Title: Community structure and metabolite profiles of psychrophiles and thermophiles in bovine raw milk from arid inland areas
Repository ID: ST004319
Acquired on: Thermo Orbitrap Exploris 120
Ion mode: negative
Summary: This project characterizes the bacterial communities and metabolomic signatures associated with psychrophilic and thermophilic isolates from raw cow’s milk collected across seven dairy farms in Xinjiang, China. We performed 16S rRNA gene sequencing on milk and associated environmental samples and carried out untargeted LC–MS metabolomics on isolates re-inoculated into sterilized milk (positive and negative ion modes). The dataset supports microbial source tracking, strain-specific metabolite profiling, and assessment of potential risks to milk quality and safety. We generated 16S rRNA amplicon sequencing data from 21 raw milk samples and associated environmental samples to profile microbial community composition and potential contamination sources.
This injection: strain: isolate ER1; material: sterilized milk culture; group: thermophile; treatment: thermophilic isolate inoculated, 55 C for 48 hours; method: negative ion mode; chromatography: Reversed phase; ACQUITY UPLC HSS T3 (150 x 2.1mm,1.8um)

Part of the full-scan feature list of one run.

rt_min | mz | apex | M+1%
0.72 | 449.0883 | 4.6e4 | -
0.72 | 146.0461 | 4.5e4 | -
0.72 | 302.9282 | 4.3e4 | -
0.72 | 471.1357 | 4.1e4 | -
0.72 | 237.0617 | 3.8e4 | -
0.72 | 339.0934 | 3.6e4 | -
0.72 | 358.9120 | 3.6e4 | -
0.72 | 380.9057 | 3.4e4 | -
0.72 | 245.0435 | 3.4e4 | -
0.72 | 219.0512 | 3.3e4 | -
0.72 | 277.9314 | 3.3e4 | -
0.72 | 138.9211 | 3.2e4 | -
0.72 | 411.1145 | 2.9e4 | -
0.72 | 217.0299 | 2.7e4 | -
0.72 | 198.0886 | 2.4e4 | -
0.72 | 140.9181 | 2.4e4 | -
0.72 | 187.1089 | 2.3e4 | -
0.72 | 116.0355 | 2.3e4 | -
0.72 | 379.9091 | 2.2e4 | -
0.72 | 174.0411 | 2.2e4 | -
0.72 | 274.0936 | 2.1e4 | -
0.72 | 235.9312 | 1.8e4 | -
0.72 | 317.0550 | 1.7e4 | -
0.72 | 202.0721 | 1.7e4 | -
0.72 | 221.0667 | 1.6e4 | -
0.72 | 334.9127 | 1.5e4 | -
0.72 | 201.1133 | 1.5e4 | -
0.72 | 151.8743 | 1.5e4 | -
0.72 | 144.0303 | 1.1e4 | -
0.72 | 336.8995 | 1.6e5 | -
0.72 | 146.8669 | 1.3e5 | -
0.72 | 144.8698 | 1.3e5 | -
0.72 | 364.8893 | 1.3e5 | -
0.72 | 287.9117 | 1.2e5 | -
0.72 | 429.1252 | 1.0e5 | -
0.72 | 309.8562 | 9.9e4 | -
0.72 | 306.8572 | 7.0e4 | -
0.72 | 503.1289 | 6.3e4 | -
0.72 | 311.8562 | 5.4e4 | -
0.72 | 234.7978 | 4.8e4 | -
0.72 | 308.8553 | 4.7e4 | -
0.72 | 148.8639 | 4.0e4 | -
0.72 | 336.8144 | 3.1e4 | -
0.72 | 156.8954 | 3.1e4 | -
0.72 | 154.8987 | 3.1e4 | -
0.72 | 190.8926 | 2.7e4 | -
0.72 | 332.8135 | 2.5e4 | -
0.72 | 335.8138 | 2.3e4 | -
0.72 | 192.8897 | 1.6e4 | -
0.72 | 161.8942 | 1.4e4 | -
0.73 | 179.8610 | 1.8e5 | -
0.73 | 366.8854 | 1.5e5 | 22
0.73 | 176.9494 | 1.1e5 | -
0.73 | 289.9078 | 1.1e5 | -
0.73 | 211.9307 | 1.1e5 | -
0.73 | 268.9015 | 9.3e4 | -
0.73 | 236.9165 | 9.1e4 | -
0.73 | 181.8573 | 8.9e4 | -
0.73 | 180.8560 | 7.9e4 | -
0.73 | 160.8421 | 7.2e4 | -
0.73 | 312.8979 | 7.2e4 | -
0.73 | 310.9022 | 6.5e4 | -
0.73 | 179.8565 | 6.5e4 | -
0.73 | 338.8941 | 5.6e4 | -
0.73 | 292.9008 | 5.2e4 | -
0.73 | 233.9243 | 4.8e4 | -
0.73 | 337.8983 | 4.0e4 | -
0.73 | 235.9201 | 3.9e4 | -
0.73 | 291.9039 | 3.6e4 | -
0.73 | 292.8914 | 3.5e4 | -
0.73 | 214.9236 | 3.3e4 | -
0.73 | 442.8677 | 2.9e4 | -
0.73 | 314.8941 | 2.7e4 | -
0.73 | 238.9129 | 2.7e4 | -
0.73 | 839.3384 | 2.5e4 | -
0.73 | 390.8855 | 2.5e4 | -
0.73 | 334.8133 | 2.3e4 | -
0.73 | 272.8939 | 2.2e4 | -
0.73 | 294.8870 | 1.9e4 | -
0.73 | 695.3327 | 1.9e4 | -
0.73 | 694.0023 | 1.7e4 | -
0.73 | 195.0512 | 1.6e4 | -
0.73 | 416.8722 | 1.5e4 | -
0.73 | 158.8930 | 1.1e4 | -
0.73 | 184.8587 | 6.9e4 | -
0.73 | 278.9291 | 4.5e4 | -
0.73 | 142.9730 | 3.5e4 | -
0.73 | 195.9762 | 3.2e4 | -
0.73 | 270.9756 | 2.7e4 | -
0.73 | 175.9534 | 2.3e4 | -
0.73 | 316.9017 | 2.3e4 | -
0.73 | 840.0027 | 2.2e4 | -
0.73 | 836.6749 | 2.0e4 | 107
0.73 | 159.8940 | 1.9e4 | -
0.73 | 693.3370 | 1.8e4 | -
0.73 | 398.8617 | 1.5e4 | -
0.73 | 241.0120 | 1.2e4 | -
0.74 | 171.9470 | 6.8e4 | -
0.74 | 248.8802 | 4.7e4 | -
0.74 | 140.9760 | 3.0e4 | -
0.74 | 132.9236 | 2.4e4 | -
0.74 | 193.9792 | 2.0e4 | -
0.74 | 256.8798 | 1.8e4 | -
0.74 | 304.9458 | 1.7e4 | -
0.74 | 333.8148 | 1.7e4 | -
0.74 | 253.8784 | 1.3e4 | -
0.74 | 252.8811 | 9.4e4 | -
0.74 | 159.9055 | 7.9e4 | -
0.74 | 249.8814 | 6.8e4 | -
0.74 | 250.8800 | 6.7e4 | -
0.74 | 246.8822 | 6.6e4 | -
0.74 | 251.8815 | 3.6e4 | -
0.74 | 254.8833 | 3.4e4 | -
0.74 | 836.0099 | 3.3e4 | 66
0.74 | 357.0597 | 2.3e4 | -
0.75 | 186.9247 | 8.7e4 | -
0.75 | 530.1335 | 8.6e4 | 44
0.75 | 611.1603 | 8.4e4 | 49
0.75 | 339.9273 | 8.1e4 | -
0.75 | 170.9971 | 7.1e4 | -
0.75 | 692.1869 | 6.3e4 | -
0.75 | 693.1862 | 5.0e4 | -
0.75 | 279.9605 | 4.5e4 | -
0.75 | 235.9538 | 1.8e5 | -
0.75 | 384.0787 | 1.6e5 | -
0.75 | 261.8217 | 1.6e5 | -
0.75 | 257.8202 | 1.5e5 | -
0.75 | 255.8230 | 1.5e5 | -
0.75 | 193.8543 | 1.3e5 | -
0.75 | 258.8221 | 1.0e5 | -
0.75 | 485.1513 | 9.1e4 | -
0.75 | 260.8194 | 8.8e4 | -
0.75 | 773.2131 | 8.1e4 | 64
0.75 | 154.8690 | 5.7e4 | -
0.75 | 612.6606 | 3.4e4 | -
0.76 | 155.8658 | 1.8e5 | -
0.76 | 863.2446 | 1.1e5 | 38
0.76 | 220.8726 | 8.8e4 | -
0.76 | 150.8896 | 3.1e4 | -
0.77 | 219.8751 | 1.6e5 | -
0.77 | 213.9505 | 1.6e5 | -
0.77 | 421.0352 | 1.5e5 | -
0.77 | 347.9253 | 1.2e5 | -
0.77 | 423.0327 | 1.0e5 | -
0.77 | 212.9434 | 1.0e5 | -
0.77 | 651.1360 | 9.9e4 | -
0.77 | 172.8427 | 5.4e4 | -
0.77 | 165.0195 | 5.1e4 | -
0.77 | 800.2315 | 5.0e4 | -
0.77 | 162.9138 | 5.0e4 | -
0.77 | 199.8051 | 1.9e5 | -
0.77 | 171.8853 | 1.4e5 | -
0.77 | 197.9062 | 9.6e4 | -
0.77 | 138.8902 | 7.5e4 | -
0.77 | 163.9557 | 6.7e4 | -
0.77 | 201.8020 | 5.1e4 | -
0.77 | 103.0403 | 2.9e4 | -
0.77 | 491.1372 | 1.4e5 | -
0.77 | 199.9018 | 6.7e4 | -
0.77 | 437.0969 | 6.0e4 | -
0.77 | 140.9863 | 2.4e4 | -
0.78 | 701.1916 | 1.4e5 | -
0.78 | 783.2413 | 9.7e4 | -
0.78 | 873.2730 | 9.4e4 | -
0.78 | 321.0065 | 8.4e4 | -
0.78 | 703.1900 | 6.6e4 | -
0.78 | 621.1889 | 5.9e4 | -
0.78 | 711.2211 | 1.8e5 | 37
0.78 | 110.9755 | 1.5e5 | -
0.78 | 503.1617 | 1.1e5 | -
0.78 | 187.0978 | 7.2e4 | -
0.78 | 615.1453 | 5.8e4 | -
0.79 | 474.1466 | 1.1e5 | -
0.79 | 130.0511 | 3.5e4 | -
0.79 | 191.8580 | 7.0e4 | -
0.79 | 439.0867 | 6.7e4 | -
0.79 | 124.0406 | 5.0e4 | -
0.80 | 259.8164 | 1.4e5 | -
0.80 | 425.0705 | 8.4e4 | -
0.80 | 312.0941 | 7.5e4 | -
0.80 | 729.2320 | 1.8e5 | 38
0.80 | 101.0245 | 1.7e5 | -
0.80 | 499.0799 | 1.7e5 | -
0.80 | 181.0718 | 4.7e4 | -
0.80 | 192.0595 | 3.0e4 | -
0.81 | 165.8375 | 1.8e5 | -
0.81 | 163.8405 | 1.6e5 | -
0.81 | 113.0246 | 1.4e5 | -
0.81 | 116.9286 | 1.2e5 | -
0.81 | 119.0350 | 9.2e4 | -
0.81 | 266.0882 | 8.9e4 | -
0.81 | 302.0650 | 8.4e4 | -
0.81 | 441.0345 | 8.1e4 | -
0.81 | 143.0351 | 7.1e4 | -
0.81 | 278.9815 | 6.1e4 | -
0.81 | 164.8395 | 5.7e4 | -
0.81 | 167.8346 | 5.6e4 | -
0.81 | 162.8426 | 4.2e4 | -
0.81 | 149.0458 | 3.9e4 | -
0.81 | 185.0820 | 3.2e4 | -
0.81 | 517.0718 | 3.1e4 | -
0.81 | 269.2125 | 3.1e4 | -
0.81 | 379.0705 | 2.8e4 | -
0.81 | 435.0443 | 1.8e5 | -
0.81 | 194.9059 | 1.6e5 | -
0.81 | 683.2262 | 1.6e5 | -
0.81 | 156.9636 | 1.2e5 | -
0.81 | 437.0413 | 1.1e5 | -
0.81 | 171.0664 | 6.4e4 | -
0.81 | 779.1593 | 5.9e4 | -
0.81 | 213.8799 | 5.8e4 | -
0.81 | 131.0351 | 5.6e4 | -
0.81 | 537.0223 | 4.7e4 | -
0.81 | 418.1121 | 3.8e4 | -
0.81 | 178.0510 | 3.7e4 | -
0.81 | 195.9060 | 2.8e4 | -
0.81 | 231.0277 | 2.7e4 | -
0.81 | 217.0482 | 2.6e4 | -
0.81 | 304.0620 | 2.5e4 | -
0.81 | 116.0354 | 2.1e4 | -
0.82 | 112.9857 | 1.6e5 | -
0.82 | 462.0639 | 9.3e4 | -
0.82 | 777.1614 | 8.3e4 | -
0.82 | 488.1622 | 6.9e4 | -
0.82 | 447.0700 | 6.4e4 | -
0.82 | 119.9471 | 4.0e4 | -
0.82 | 464.0609 | 3.9e4 | -
0.82 | 374.0943 | 3.9e4 | -
0.82 | 117.0195 | 3.6e4 | -
0.82 | 177.0405 | 3.3e4 | -
0.82 | 401.1302 | 2.5e4 | -
0.82 | 208.9349 | 2.1e4 | -
0.82 | 329.0840 | 1.6e5 | -
0.82 | 445.1311 | 6.8e4 | -
0.82 | 513.0604 | 6.7e4 | -
0.82 | 187.0613 | 5.2e4 | -
0.82 | 505.1524 | 4.2e4 | -
0.82 | 402.0886 | 3.6e4 | -
0.82 | 245.0436 | 3.5e4 | -
0.82 | 409.0964 | 2.8e4 | -
0.82 | 121.9442 | 1.9e4 | -
0.83 | 256.0595 | 1.5e5 | -
0.83 | 101.0246 | 1.3e5 | -
0.83 | 523.0899 | 1.3e5 | -
0.83 | 353.1090 | 8.4e4 | -
0.83 | 477.0841 | 5.2e4 | -
0.83 | 258.0566 | 4.7e4 | -
0.83 | 168.0338 | 3.4e4 | -
0.83 | 228.0549 | 3.3e4 | -
0.83 | 545.0724 | 2.7e4 | -
0.83 | 617.1551 | 2.4e4 | -
0.83 | 165.0557 | 2.3e4 | -
0.83 | 159.0300 | 2.2e4 | -
0.83 | 126.0311 | 1.6e4 | -
0.83 | 367.1053 | 8.6e4 | -
0.83 | 499.0653 | 2.6e4 | -
0.83 | 366.1093 | 2.3e4 | -
0.83 | 104.9540 | 2.0e4 | -
0.83 | 344.8962 | 1.8e4 | -
0.84 | 129.9759 | 4.6e4 | -
0.84 | 190.9655 | 2.0e4 | -
0.84 | 591.0774 | 1.9e4 | -
0.84 | 548.8581 | 1.4e4 | -
0.84 | 518.8477 | 1.2e4 | -
0.84 | 116.9287 | 1.3e5 | -
0.84 | 102.9570 | 5.6e4 | -
0.84 | 209.0668 | 3.1e4 | -
0.84 | 272.8835 | 1.4e4 | -
0.84 | 346.9118 | 1.2e4 | -
0.84 | 414.8992 | 1.2e4 | -
0.84 | 520.8638 | 1.1e4 | -
0.85 | 196.9106 | 3.4e4 | -
0.85 | 672.8176 | 1.1e4 | -
0.85 | 160.9356 | 2.4e4 | -
0.85 | 126.9531 | 1.6e4 | -
0.86 | 170.9848 | 9.4e4 | -
0.86 | 653.8299 | 1.1e4 | -
0.86 | 238.9319 | 1.8e4 | -
0.86 | 466.0282 | 1.6e4 | -
0.86 | 374.9068 | 1.1e4 | -
0.86 | 544.8894 | 1.1e4 | -
0.87 | 810.8099 | 2.1e4 | -
0.87 | 222.9786 | 1.6e4 | -
0.87 | 254.9166 | 1.2e4 | -
0.87 | 530.8928 | 1.1e5 | -
0.87 | 520.9106 | 1.0e5 | -
0.87 | 394.9176 | 8.4e4 | -
0.87 | 115.0402 | 8.1e4 | -
0.87 | 292.0388 | 7.0e4 | -
0.87 | 664.8535 | 6.1e4 | 23
0.87 | 429.1615 | 4.0e4 | -
0.87 | 128.9914 | 3.9e4 | -
0.87 | 208.9418 | 3.6e4 | -
0.87 | 167.9684 | 3.6e4 | -
0.87 | 306.9194 | 2.3e4 | -
0.87 | 560.9020 | 2.2e4 | -
0.87 | 337.0157 | 2.0e4 | -
0.87 | 300.9991 | 2.0e4 | -
0.87 | 944.7689 | 2.0e4 | -
0.87 | 239.0774 | 1.9e4 | -
0.87 | 559.8913 | 1.8e4 | -
0.87 | 163.0403 | 1.7e4 | -
0.87 | 684.8475 | 1.5e4 | -
0.87 | 210.9388 | 1.4e4 | -
0.87 | 215.1290 | 1.4e4 | -
0.87 | 278.9243 | 1.4e4 | -
0.87 | 208.0545 | 1.3e4 | -
0.87 | 830.8384 | 1.3e4 | -
0.87 | 260.9582 | 1.3e4 | -
0.87 | 225.0328 | 1.1e4 | -
0.87 | 656.8863 | 1.1e4 | -
0.87 | 240.9290 | 1.0e4 | -
0.88 | 220.9657 | 1.9e5 | -
0.88 | 286.9376 | 1.7e5 | -
0.88 | 218.9500 | 1.4e5 | -
0.88 | 598.8805 | 8.2e4 | 12
0.88 | 210.9774 | 7.7e4 | -
0.88 | 666.8679 | 4.9e4 | -
0.88 | 137.0358 | 4.6e4 | -
0.88 | 694.8633 | 4.0e4 | -
0.88 | 186.1136 | 3.6e4 | -
0.88 | 563.8784 | 3.6e4 | -
0.88 | 734.8555 | 3.3e4 | -
0.88 | 800.8284 | 3.2e4 | -
0.88 | 562.8711 | 3.1e4 | -
0.88 | 577.8767 | 2.9e4 | -
0.88 | 328.9457 | 2.5e4 | -
0.88 | 291.0422 | 2.4e4 | -
0.88 | 762.8498 | 2.3e4 | -
0.88 | 495.8909 | 2.2e4 | -
0.88 | 878.7952 | 1.9e4 | -
0.88 | 687.8238 | 1.8e4 | -
0.88 | 751.8284 | 1.8e4 | -
0.88 | 310.9312 | 1.8e4 | -
0.88 | 804.8101 | 1.7e4 | 61
0.88 | 283.0385 | 1.6e4 | -
0.88 | 645.8647 | 1.5e4 | -
0.88 | 461.8961 | 1.5e4 | -
0.88 | 130.9988 | 1.5e4 | -
0.88 | 756.8203 | 1.3e4 | -
0.88 | 466.5308 | 1.3e4 | -
0.88 | 135.0314 | 1.3e4 | -
0.88 | 339.2330 | 1.2e4 | -
0.88 | 193.0507 | 1.1e4 | -
0.88 | 827.7807 | 1.0e4 | -
0.88 | 154.9911 | 1.1e5 | -
0.88 | 153.9947 | 3.2e4 | -
0.88 | 611.8705 | 2.7e4 | -
0.88 | 808.7933 | 2.6e4 | -
0.88 | 906.7903 | 2.2e4 | -
0.88 | 631.8654 | 1.8e4 | -
0.88 | 688.8318 | 1.8e4 | -
0.88 | 737.8287 | 1.7e4 | -
0.88 | 396.9331 | 1.7e4 | -
0.88 | 908.8073 | 1.4e4 | -
0.88 | 789.8050 | 1.4e4 | -
0.88 | 131.0715 | 1.4e4 | -
0.88 | 698.8467 | 1.3e4 | -
0.88 | 785.8224 | 1.1e4 | -
0.89 | 558.8879 | 1.8e5 | -
0.89 | 152.9783 | 1.1e5 | -
0.89 | 492.9164 | 8.7e4 | 13
0.89 | 626.8760 | 8.0e4 | -
0.89 | 134.0474 | 5.0e4 | -
0.89 | 269.0282 | 4.0e4 | -
0.89 | 588.8986 | 3.8e4 | -
0.89 | 770.8179 | 3.6e4 | 37
0.89 | 635.8494 | 3.3e4 | -
0.89 | 704.8446 | 3.1e4 | -
0.89 | 581.8598 | 3.0e4 | -
0.89 | 138.0562 | 2.6e4 | -
0.89 | 649.8484 | 2.4e4 | -
0.89 | 823.7989 | 2.0e4 | -
0.89 | 440.9021 | 2.0e4 | -
0.89 | 722.8245 | 1.7e4 | -
0.89 | 790.8110 | 1.6e4 | -
0.89 | 425.9316 | 1.4e4 | -
0.89 | 531.8961 | 1.3e4 | -
0.89 | 232.9869 | 1.3e4 | -
0.89 | 521.9143 | 1.0e4 | -
0.89 | 524.8943 | 1.0e4 | -
0.89 | 144.9236 | 5.0e4 | -
0.89 | 732.8411 | 3.7e4 | -
0.89 | 582.8672 | 3.4e4 | -
0.89 | 137.0246 | 2.8e4 | -
0.89 | 385.9390 | 2.8e4 | -
0.89 | 669.8436 | 2.2e4 | -
0.89 | 703.8368 | 2.2e4 | -
0.89 | 357.9440 | 1.9e4 | -
0.89 | 868.8149 | 1.9e4 | -
0.89 | 721.8172 | 1.5e4 | -
0.89 | 662.8242 | 1.2e4 | -
0.89 | 187.9553 | 1.0e4 | -
0.90 | 596.8652 | 7.1e4 | 37
0.90 | 165.0195 | 6.8e4 | -
0.90 | 529.8843 | 3.7e4 | -
0.90 | 636.8573 | 3.6e4 | -
0.90 | 543.8824 | 3.2e4 | -
0.90 | 616.8618 | 3.0e4 | -
0.90 | 166.0511 | 3.0e4 | -
